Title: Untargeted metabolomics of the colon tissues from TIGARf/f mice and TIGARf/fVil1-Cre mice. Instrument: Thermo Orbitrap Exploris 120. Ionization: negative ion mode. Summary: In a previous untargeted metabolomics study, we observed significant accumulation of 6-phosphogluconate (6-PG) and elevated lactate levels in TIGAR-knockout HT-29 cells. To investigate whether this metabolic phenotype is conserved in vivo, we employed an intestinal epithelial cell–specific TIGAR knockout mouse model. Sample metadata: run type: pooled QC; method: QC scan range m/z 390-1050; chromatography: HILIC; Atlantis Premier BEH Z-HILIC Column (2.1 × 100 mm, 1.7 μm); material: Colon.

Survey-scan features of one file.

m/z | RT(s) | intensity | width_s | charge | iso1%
629.994 | 357 | 1.2e4 | 15 | - | -
668.953 | 357 | 1.1e4 | 14 | - | -
741.974 | 358 | 5.3e4 | 15 | 1 | 22
651.983 | 358 | 2.6e4 | 15 | - | -
985.008 | 358 | 2.4e4 | 15 | 1 | 29
762.961 | 358 | 1.8e4 | 14 | - | -
1000.981 | 358 | 1.7e4 | 14 | - | -
839.952 | 358 | 1.7e4 | 15 | - | -
680.958 | 358 | 1.5e4 | 15 | - | -
978.990 | 358 | 1.2e4 | 14 | - | -
709.022 | 358 | 1.2e4 | 11 | - | -
1024.942 | 358 | 1.2e4 | 14 | - | -
636.010 | 358 | 5.6e4 | 16 | 1 | 16
696.989 | 358 | 4.2e4 | 16 | 1 | 20
918.980 | 358 | 2.7e4 | 17 | 1 | 33
580.943 | 358 | 1.9e4 | 15 | - | -
707.920 | 358 | 1.9e4 | 24 | - | -
744.949 | 358 | 1.8e4 | 14 | - | -
699.963 | 358 | 1.5e4 | 16 | - | -
634.952 | 358 | 1.2e4 | 15 | - | -
876.969 | 359 | 1.6e4 | 15 | - | -
678.920 | 359 | 1.5e4 | 15 | - | -
424.976 | 360 | 3.0e4 | 7 | - | -
436.034 | 361 | 2.5e4 | 6 | - | -
841.058 | 361 | 2.0e4 | 6 | 1 | 23
693.022 | 361 | 1.3e4 | 5 | - | -
772.055 | 361 | 1.2e4 | 6 | - | -
598.023 | 361 | 1.2e4 | 6 | - | -
526.044 | 361 | 1.2e4 | 5 | - | -
510.071 | 362 | 4.6e4 | 6 | 1 | 14
677.052 | 362 | 4.2e4 | 5 | 1 | 17
756.080 | 362 | 3.8e4 | 6 | 1 | 24
838.083 | 362 | 2.9e4 | 6 | 1 | 28
450.997 | 362 | 2.2e4 | 5 | - | -
513.045 | 362 | 2.2e4 | 6 | 1 | 19
920.086 | 362 | 1.9e4 | 5 | 1 | 32
608.048 | 362 | 1.8e4 | 6 | - | -
1002.087 | 362 | 1.6e4 | 5 | - | -
690.051 | 362 | 1.6e4 | 5 | - | -
923.060 | 362 | 1.6e4 | 5 | - | -
762.029 | 362 | 1.5e4 | 5 | - | -
680.026 | 362 | 1.5e4 | 5 | - | -
428.067 | 362 | 1.2e4 | 5 | - | -
854.059 | 362 | 1.1e4 | 5 | - | -
862.045 | 362 | 1.1e4 | 5 | - | -
536.069 | 362 | 1.1e4 | 2 | - | -
595.049 | 362 | 3.9e4 | 6 | 1 | 21
759.055 | 362 | 3.0e4 | 5 | 1 | 22
611.021 | 362 | 1.2e4 | 5 | - | -
547.905 | 366 | 1.3e4 | 7 | - | -
774.967 | 366 | 3.5e4 | 7 | 1 | 20
708.941 | 366 | 3.1e4 | 45 | - | -
604.953 | 366 | 1.9e4 | 29 | - | -
686.953 | 366 | 1.4e4 | 19 | - | -
834.894 | 366 | 1.4e4 | 3 | 1 | 30
777.940 | 366 | 1.3e4 | 6 | - | -
616.909 | 366 | 1.3e4 | 6 | - | -
424.878 | 367 | 4.9e4 | 2 | 1 | 17
588.886 | 367 | 4.9e4 | 3 | 1 | 25
506.882 | 367 | 4.7e4 | 3 | 1 | 21
531.932 | 367 | 4.4e4 | 6 | 1 | 14
449.928 | 367 | 3.9e4 | 5 | 1 | 12
613.935 | 367 | 3.7e4 | 6 | 1 | 21
626.934 | 367 | 3.7e4 | 11 | - | -
670.888 | 367 | 3.4e4 | 3 | 1 | 22
402.803 | 367 | 3.4e4 | 2 | - | -
752.891 | 367 | 2.4e4 | 3 | 1 | 31
484.807 | 367 | 2.0e4 | 2 | - | -
427.852 | 367 | 1.8e4 | 2 | - | -
566.812 | 367 | 1.8e4 | 2 | - | -
586.917 | 367 | 1.7e4 | 6 | - | -
604.861 | 367 | 1.6e4 | 3 | 1 | 26
522.939 | 367 | 1.6e4 | 4 | - | -
768.866 | 367 | 1.6e4 | 3 | - | -
686.864 | 367 | 1.6e4 | 3 | - | -
504.913 | 367 | 1.6e4 | 5 | - | -
629.907 | 367 | 1.6e4 | 9 | - | -
509.857 | 367 | 1.4e4 | 2 | - | -
534.906 | 367 | 1.4e4 | 5 | - | -
522.857 | 367 | 1.4e4 | 3 | - | -
486.947 | 367 | 1.4e4 | 6 | - | -
440.935 | 367 | 1.4e4 | 3 | - | -
452.903 | 367 | 1.3e4 | 4 | - | -
591.860 | 367 | 1.2e4 | 3 | - | -
668.920 | 367 | 1.1e4 | 6 | - | -
768.951 | 367 | 1.1e4 | 6 | - | -
404.943 | 367 | 1.1e4 | 5 | - | -
692.964 | 368 | 5.8e4 | 6 | 1 | 21
695.938 | 368 | 2.1e4 | 7 | - | -
856.970 | 368 | 1.8e4 | 8 | - | -
568.950 | 368 | 1.7e4 | 5 | - | -
650.952 | 368 | 1.4e4 | 5 | - | -
610.057 | 368 | 4.1e4 | 3 | - | -
632.039 | 368 | 2.3e4 | 3 | - | -
714.042 | 368 | 1.6e4 | 3 | - | -
711.912 | 368 | 1.1e4 | 12 | - | -
796.045 | 368 | 1.1e4 | 2 | - | -
634.953 | 372 | 1.1e4 | 10 | - | -
445.010 | 372 | 1.1e4 | 3 | - | -
814.986 | 374 | 2.2e4 | 24 | 1 | 25
